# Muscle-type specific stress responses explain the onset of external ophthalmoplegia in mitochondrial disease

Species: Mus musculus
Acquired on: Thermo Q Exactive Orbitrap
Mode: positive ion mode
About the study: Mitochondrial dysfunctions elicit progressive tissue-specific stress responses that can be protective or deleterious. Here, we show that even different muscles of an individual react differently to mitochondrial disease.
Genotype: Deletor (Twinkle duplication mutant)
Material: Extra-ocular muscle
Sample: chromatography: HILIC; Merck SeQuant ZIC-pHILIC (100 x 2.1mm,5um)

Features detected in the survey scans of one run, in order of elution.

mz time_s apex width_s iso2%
59.073 451 1.8e6 13 -
102.091 451 1.1e6 22 -
240.109 451 2.6e5 6 -
203.814 452 6.0e5 23 -
203.891 452 4.2e5 17 -
178.108 452 3.9e5 14 -
319.115 452 3.7e5 21 -
407.238 452 2.6e5 6 -
145.050 453 1.3e6 22 -
207.130 453 9.6e5 21 -
136.097 453 4.4e5 12 -
203.811 453 3.6e5 9 -
116.071 453 3.3e5 7 -
60.081 455 7.2e5 19 -
204.434 455 5.7e5 15 -
85.026 455 3.1e5 19 -
60.080 455 2.8e5 21 -
204.107 456 1.9e6 5 -
204.142 456 1.7e6 13 -
204.103 456 1.1e6 16 -
193.143 456 3.9e5 34 -
73.065 456 2.1e5 14 -
156.138 457 1.8e6 26 -
118.090 457 1.4e6 7 -
204.043 457 1.3e6 8 -
112.051 459 5.6e5 9 -
128.070 459 4.2e5 13 -
133.099 459 2.3e5 13 -
187.037 460 2.9e5 12 -
87.100 462 3.8e5 17 -
119.083 463 1.7e6 9 -
395.153 463 1.4e6 17 -
137.039 463 8.9e5 16 -
118.120 463 7.5e5 16 -
176.139 463 7.1e5 21 -
184.064 463 6.3e5 17 -
84.081 463 2.4e5 13 -
73.016 463 2.0e5 21 -
130.086 464 1.9e6 43 -
321.202 464 1.1e6 16 -
269.101 464 5.8e5 22 -
174.149 464 3.9e5 24 -
343.190 464 3.4e5 13 -
183.102 464 3.1e5 47 -
202.119 464 2.5e5 20 -
203.049 464 2.1e5 10 -
386.167 465 4.5e5 16 -
119.083 466 2.0e6 8 -
242.158 466 4.5e5 56 -
132.097 466 3.7e5 8 -
401.186 467 7.3e5 16 -
118.092 469 1.3e6 27 -
269.076 469 8.4e5 15 -
118.099 469 7.1e5 13 -
236.169 469 4.2e5 14 -
137.061 469 3.2e5 14 -
373.155 469 3.0e5 31 -
251.185 469 2.8e5 31 -
59.684 469 2.6e5 23 -
118.066 469 2.6e5 9 -
118.104 469 2.6e5 10 -
137.041 470 1.8e6 9 -
137.040 470 1.6e6 9 -
118.094 470 8.4e5 15 -
118.093 470 8.3e5 13 -
118.098 470 3.7e5 23 -
398.167 470 2.3e5 17 -
67.271 470 1.9e5 19 -
57.034 470 1.6e5 8 -
119.035 471 6.3e5 23 -
198.185 471 2.9e5 92 -
270.085 472 1.4e6 20 -
59.684 472 6.7e5 19 -
205.121 472 4.7e5 13 -
480.176 472 3.6e5 37 -
166.107 472 2.6e5 24 -
212.118 472 2.2e5 27 -
55.029 472 1.1e5 22 -
332.164 473 7.7e5 38 -
118.052 473 6.5e5 12 -
178.072 473 4.6e5 21 -
138.030 473 2.3e5 10 -
133.049 473 1.9e5 15 -
137.053 474 5.8e5 20 -
165.076 474 5.0e5 9 -
137.003 474 3.6e5 24 -
104.053 475 2.1e6 9 -
182.102 475 2.0e6 19 -
144.138 475 1.6e6 26 -
137.041 475 1.4e6 12 -
432.172 475 3.3e5 16 -
260.934 475 3.1e5 64 -
361.146 475 2.0e5 14 -
160.097 475 1.9e5 21 -
212.149 475 1.8e5 37 -
93.045 475 1.5e5 13 -
118.122 475 1.3e5 13 -
307.044 477 8.8e5 62 -
72.081 477 4.5e5 50 -
148.043 477 4.0e5 15 -
146.118 477 3.5e5 20 -
57.034 477 1.2e5 8 -
372.151 478 1.7e6 50 -
291.070 478 1.4e6 23 -
82.053 478 1.4e6 29 -
204.115 478 1.2e6 13 -
218.139 478 5.0e5 26 -
268.104 478 4.6e5 15 -
56.050 478 4.5e5 10 -
407.131 478 3.5e5 9 -
151.058 478 3.2e5 12 -
162.076 478 2.8e5 17 -
559.150 478 2.5e5 21 -
151.055 478 2.2e5 8 -
167.107 478 1.8e5 26 -
102.066 478 1.4e5 12 -
102.055 479 3.1e5 17 -
137.063 479 2.5e5 10 -
371.315 479 2.0e5 21 -
58.064 479 2.0e5 15 -
87.026 479 1.8e5 10 -
169.086 479 1.6e5 7 -
104.053 480 2.0e6 9 -
84.081 480 2.2e5 19 -
117.102 480 2.0e5 9 -
146.081 481 7.2e5 26 -
121.040 481 5.8e5 13 -
164.099 481 2.3e5 7 -
470.136 481 1.7e5 16 -
118.083 482 8.9e5 10 -
138.055 482 6.0e5 6 -
314.146 482 5.7e5 20 -
140.047 482 3.8e5 14 -
248.162 482 3.4e5 16 -
249.147 482 2.1e5 17 -
131.090 482 1.5e5 15 -
141.113 482 1.4e5 9 -
329.005 484 5.6e5 76 -
228.098 484 3.0e5 16 -
205.143 484 2.5e5 27 -
143.107 484 1.8e5 17 -
310.176 484 1.6e5 23 -
210.170 484 1.3e5 28 -
204.047 484 1.1e5 16 -
350.103 485 1.3e6 13 -
469.133 485 9.2e5 16 -
213.123 485 5.6e5 51 -
256.165 485 1.8e5 54 -
304.300 485 1.6e5 8 -
478.185 485 1.4e5 10 -
216.123 485 1.3e5 16 -
214.180 485 1.2e5 26 -
141.091 485 9.9e4 9 -
180.977 485 9.4e4 6 -
223.129 486 4.1e5 16 -
339.095 486 2.6e5 8 -
101.060 486 2.3e5 17 -
137.003 486 1.8e5 9 -
83.049 486 1.1e5 14 -
400.244 486 1.0e5 26 -
332.147 487 7.1e5 13 -
218.079 487 6.4e5 16 -
232.118 487 3.4e5 15 -
119.070 487 2.4e5 19 -
204.110 487 2.0e5 10 -
333.076 487 1.3e5 6 -
171.138 487 1.1e5 30 -
185.117 487 1.1e5 22 -
327.008 488 5.0e5 84 -
239.008 488 1.4e5 17 -
195.102 488 1.1e5 14 -
71.049 488 1.1e5 13 -
119.093 488 8.9e4 12 -
144.982 489 8.6e5 44 -
202.056 489 6.7e5 16 -
304.115 489 5.8e5 15 -
59.073 489 4.3e5 7 -
401.097 489 3.4e5 13 -
223.034 489 3.4e5 15 -
331.002 489 1.9e5 60 -
118.053 489 1.2e5 15 -
491.115 489 1.2e5 9 -
182.048 491 1.7e5 10 -
151.058 491 1.6e5 7 -
173.081 491 9.1e4 22 -
212.104 492 4.3e5 23 -
119.083 492 2.0e5 14 -
156.175 492 1.3e5 26 -
196.170 492 1.1e5 8 -
405.142 493 5.0e5 17 -
60.056 493 1.8e5 57 -
119.035 493 1.6e5 15 -
221.092 493 1.0e5 26 -
58.065 494 6.0e5 15 -
261.144 494 2.5e5 14 -
133.072 494 1.7e5 16 -
204.115 495 2.3e5 8 -
194.048 496 3.1e5 22 -
132.081 496 2.5e5 20 -
206.095 496 1.3e5 20 -
227.114 498 2.3e5 20 -
138.066 498 2.0e5 9 -
143.073 498 1.6e5 22 -
313.176 498 1.3e5 40 -
170.118 498 1.1e5 23 -
332.185 498 9.9e4 34 -
146.060 499 1.0e6 8 -
430.157 499 9.4e5 19 -
144.081 499 8.3e5 20 -
409.187 499 1.8e5 9 -
180.087 499 1.3e5 21 -
130.065 499 1.2e5 16 -
304.300 499 1.2e5 22 -
186.222 499 1.0e5 26 -
383.217 499 9.9e4 15 -
159.092 500 5.5e5 20 -
175.071 500 3.0e5 17 -
286.114 500 1.5e5 22 -
279.159 500 1.2e5 29 -
118.082 501 3.1e5 28 -
284.134 501 2.4e5 13 -
160.076 501 1.2e5 19 -
170.060 502 6.3e5 18 -
416.185 502 3.4e5 14 -
212.084 502 2.5e5 25 -
191.111 502 1.9e5 57 -
118.065 502 1.8e5 23 -
199.063 502 1.6e5 17 -
205.087 502 1.5e5 12 -
390.132 502 1.4e5 16 -
257.124 502 1.3e5 18 -
174.177 502 1.3e5 18 -
158.081 502 1.3e5 48 -
171.102 502 1.2e5 39 -
248.095 502 1.1e5 19 -
308.047 502 8.9e4 32 -
146.060 503 9.4e5 6 -
158.045 503 1.2e5 16 -
288.253 503 9.1e4 37 -
295.129 505 2.2e5 19 -
138.099 505 9.1e4 11 -
138.061 506 3.4e5 13 -
177.087 506 3.3e5 29 -
172.037 506 1.9e5 13 -
144.066 506 1.4e5 60 -
170.081 506 1.1e5 18 -
142.065 506 1.1e5 16 -
166.144 506 9.7e4 25 -
153.041 507 7.5e5 14 -
155.010 507 5.0e5 15 -
169.086 507 1.1e5 55 -
127.050 508 4.3e5 15 -
275.160 508 3.1e5 16 -
123.055 509 1.9e6 79 -
82.053 509 1.7e6 26 -
86.060 509 5.3e5 34 -
205.119 509 3.1e5 18 -
90.091 509 2.1e5 23 -
292.175 509 2.1e5 18 -
102.128 509 1.8e5 25 -
206.139 509 1.5e5 25 -
213.112 509 1.3e5 27 -
224.113 510 2.0e6 18 -
190.107 510 1.9e6 84 -
236.164 510 3.3e5 23 -
193.134 510 1.9e5 61 -
245.161 510 1.6e5 15 -
631.122 510 1.2e5 8 -
172.072 510 9.2e4 16 -
173.092 512 1.0e6 19 -
229.143 512 2.0e5 50 -
374.086 512 1.7e5 19 -
246.096 512 1.5e5 20 -
107.070 512 1.1e5 21 -
200.103 512 1.0e5 20 -
216.054 512 9.8e4 20 -
239.139 513 1.7e6 76 -
112.050 513 1.3e6 11 -
148.097 513 7.7e5 35 -
218.114 513 5.0e5 19 -
315.158 513 4.5e5 32 -
342.202 513 1.2e5 40 -
196.170 513 1.1e5 48 -
169.122 513 9.4e4 19 -
338.341 514 2.3e5 81 -
212.105 514 1.9e5 27 -
327.176 514 9.4e4 14 -
512.174 515 1.2e6 9 -
198.043 515 1.1e6 26 5
146.980 515 4.0e5 75 -
220.118 515 3.2e5 18 -
444.138 515 1.6e5 9 -
236.149 515 1.5e5 13 -
188.038 515 1.4e5 12 -
192.050 515 9.5e4 36 -
188.092 516 1.8e5 34 -
215.094 516 1.2e5 36 -
130.061 516 1.2e5 13 -
86.060 517 4.1e5 6 -
176.071 517 1.6e5 16 -
193.097 519 3.2e5 15 -
245.090 519 9.5e4 15 -
112.050 520 1.9e6 16 -
455.180 520 5.4e5 15 -
240.142 520 2.4e5 56 -
222.113 521 3.7e5 95 -
188.128 521 3.2e5 18 -
178.107 521 2.9e5 16 -
184.170 521 1.9e5 28 -
59.073 521 1.8e5 7 -
212.110 521 9.5e4 27 -
266.075 522 3.1e5 19 -
204.134 522 1.8e5 18 -
189.087 522 1.5e5 36 -
233.138 522 1.2e5 14 -
189.123 522 1.0e5 14 -
104.074 522 9.8e4 11 -
148.097 523 1.9e6 31 -
174.149 523 5.9e5 28 -
129.102 523 4.5e5 14 -
282.049 523 2.7e5 14 -
215.128 523 1.4e5 25 -
74.024 523 1.3e5 18 -
229.145 523 1.3e5 15 -
265.138 525 2.1e5 15 -
322.187 525 1.0e5 19 -
247.129 526 8.9e4 22 -
367.143 527 2.7e5 15 -
134.081 528 2.3e5 25 -
212.105 528 2.1e5 29 -
186.076 528 1.2e5 28 -
244.129 529 4.6e5 23 -
118.082 529 4.5e5 11 -
203.139 529 2.7e5 16 -
258.108 529 1.2e5 12 -
58.065 530 1.6e6 7 -
214.091 530 1.4e6 76 -
204.087 530 4.3e5 33 -
212.085 530 2.6e5 47 -
222.097 530 2.6e5 43 -
214.099 530 2.5e5 59 -
207.098 530 1.8e5 28 -
168.069 530 1.6e5 67 -
358.143 530 1.4e5 13 -
244.080 530 1.2e5 27 -
139.073 530 1.0e5 16 -
118.090 532 7.5e5 12 -
339.176 532 1.1e5 15 -
164.074 533 7.1e5 13 -
147.047 533 5.2e5 12 -
378.133 533 4.7e5 20 -
356.218 533 4.4e5 15 -
195.088 533 2.2e5 71 -
118.051 533 1.8e5 12 -
55.055 533 1.7e5 18 -
172.116 534 4.6e5 96 -
225.116 534 1.4e5 9 -
235.165 534 1.1e5 11 -
112.087 535 4.5e5 96 -
329.174 535 3.9e5 20 -
119.083 535 3.7e5 14 -
248.124 535 2.3e5 23 -
150.058 535 2.0e5 11 -
188.103 535 1.2e5 18 -
314.138 535 9.1e4 9 -
144.982 536 7.7e5 19 -
159.113 536 4.9e5 14 -
205.126 536 4.3e5 6 -
234.077 536 3.6e5 54 -
97.040 536 3.6e5 82 -
235.092 536 3.5e5 13 -
257.074 536 3.5e5 11 -
273.048 536 3.4e5 13 -
116.102 536 3.1e5 9 -
268.104 536 2.9e5 9 -
192.160 536 2.4e5 9 -
147.076 536 2.3e5 24 -
96.081 536 1.5e5 11 -
226.107 536 9.3e4 38 -
118.083 537 7.5e5 8 -
352.171 537 5.1e5 12 -
203.103 537 4.4e5 25 -
162.076 537 3.7e5 18 -
84.081 537 3.5e5 12 -
219.098 537 3.1e5 18 -
218.212 537 1.1e5 21 -
118.092 539 3.5e5 13 -
154.134 539 2.6e5 14 -
118.093 539 1.6e5 16 -
225.196 539 1.3e5 18 -
116.102 540 6.6e5 11 -
152.057 540 6.2e5 15 -
86.060 540 4.6e5 39 -
334.186 540 2.7e5 16 -
103.050 540 2.2e5 14 -
338.155 540 1.3e5 13 -
234.134 541 3.9e5 19 -
341.174 541 1.5e5 11 -
153.091 541 1.2e5 14 -
354.238 541 1.1e5 18 -
